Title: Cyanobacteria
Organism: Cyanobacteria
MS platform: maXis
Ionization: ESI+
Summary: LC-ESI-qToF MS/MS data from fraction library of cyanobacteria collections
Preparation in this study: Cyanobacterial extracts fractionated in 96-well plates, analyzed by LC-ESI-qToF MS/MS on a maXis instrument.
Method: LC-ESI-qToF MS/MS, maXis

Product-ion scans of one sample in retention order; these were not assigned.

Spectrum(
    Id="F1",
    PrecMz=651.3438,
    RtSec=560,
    peak_list={532.2332: 100, 549.2439: 97, 550.2556: 79, 605.2784: 72, 531.2303: 67, 649.4533: 46, 541.2112: 38, 450.3488: 37, 428.3664: 36, 487.2355: 36, 477.2236: 34, 560.2351: 33, 521.2562: 31, 379.9159: 30}
)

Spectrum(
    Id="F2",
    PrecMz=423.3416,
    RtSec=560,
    peak_list={325.2508: 100, 161.1294: 93, 203.1404: 90, 409.3430: 87, 215.1375: 85, 327.2668: 82, 309.2590: 60, 407.3323: 60, 185.1312: 59, 205.1850: 58, 121.1023: 46, 217.1613: 43, 147.0429: 42, 123.1153: 41}
)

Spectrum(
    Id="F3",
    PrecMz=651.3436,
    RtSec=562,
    peak_list={605.2761: 100, 549.2513: 82, 550.2494: 76, 585.4084: 64, 649.3057: 55, 559.2318: 52, 531.2385: 46, 533.2506: 31, 649.4421: 31, 548.2477: 30, 516.2535: 29, 649.3897: 28, 532.2435: 28, 560.2314: 28}
)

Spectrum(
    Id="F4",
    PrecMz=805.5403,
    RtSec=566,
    peak_list={717.4163: 100, 718.4228: 46, 803.4843: 33, 495.2900: 22, 226.9510: 21, 787.4901: 20, 719.4250: 18, 676.4199: 17, 759.4648: 16, 720.4282: 14, 593.3219: 14, 690.4311: 12, 381.3042: 12, 437.1739: 12}
)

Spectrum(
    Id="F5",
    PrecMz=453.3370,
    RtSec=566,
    peak_list={201.1121: 100, 141.1633: 60, 223.0651: 57, 345.2172: 55, 145.0969: 49, 238.2464: 48, 343.1347: 47, 357.8221: 46, 368.9956: 46, 451.3351: 43, 413.3778: 41, 247.1980: 40, 450.3656: 40, 139.0736: 37}
)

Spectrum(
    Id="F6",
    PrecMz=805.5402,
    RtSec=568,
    peak_list={803.4917: 100, 717.4199: 79, 679.3990: 43, 226.9491: 40, 718.4295: 40, 719.4252: 37, 313.2662: 36, 497.3170: 35, 552.2915: 34, 551.3086: 33, 716.4057: 29, 787.4974: 28, 788.5124: 28, 521.3069: 28}
)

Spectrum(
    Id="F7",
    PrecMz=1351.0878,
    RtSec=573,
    peak_list={465.3309: 100, 908.6837: 66, 907.6759: 61, 447.3232: 53, 466.3361: 33, 425.3380: 24, 448.3221: 22, 325.2471: 21, 909.6788: 17, 467.3365: 15, 910.7126: 13, 449.3265: 13, 908.7576: 12, 407.3277: 10}
)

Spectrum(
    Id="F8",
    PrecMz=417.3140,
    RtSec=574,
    peak_list={357.2770: 100, 358.2786: 33, 397.3466: 10, 255.2904: 8, 384.7133: 8, 414.3359: 8, 279.1990: 7, 414.3845: 7, 255.0964: 6, 265.0947: 6, 359.2899: 6, 372.8027: 6, 411.0512: 6, 231.0912: 6}
)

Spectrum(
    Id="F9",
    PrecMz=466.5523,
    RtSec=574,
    peak_list={427.3907: 100, 242.2853: 78, 463.2901: 72, 464.7967: 68, 447.3177: 66, 151.0746: 64, 409.3446: 59, 232.1241: 58, 337.1888: 58, 289.1737: 54, 122.8927: 53, 287.0319: 53, 191.1469: 52, 383.1300: 52}
)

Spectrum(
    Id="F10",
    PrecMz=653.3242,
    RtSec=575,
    peak_list={566.2844: 100, 620.4073: 72, 549.2841: 66, 567.2825: 59, 635.2860: 56, 620.9075: 48, 551.2574: 44, 579.2669: 43, 465.2250: 42, 523.3003: 40, 451.1966: 40, 593.2754: 40, 636.2833: 40, 521.3007: 39}
)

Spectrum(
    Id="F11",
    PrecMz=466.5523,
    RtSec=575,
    peak_list={427.3883: 100, 464.2994: 89, 149.1290: 82, 414.7561: 77, 131.0827: 72, 402.2299: 70, 414.2253: 68, 464.4302: 68, 205.2043: 67, 247.2019: 67, 329.2327: 63, 206.9701: 62, 191.1743: 61, 173.1364: 59}
)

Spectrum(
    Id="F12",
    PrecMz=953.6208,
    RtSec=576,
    peak_list={819.4913: 100, 659.3641: 96, 660.3621: 83, 242.9272: 80, 350.7466: 77, 522.1984: 74, 287.0085: 73, 516.8408: 71, 654.3304: 71, 226.9469: 69, 318.2107: 69, 498.3267: 67, 365.1378: 64, 519.8814: 64}
)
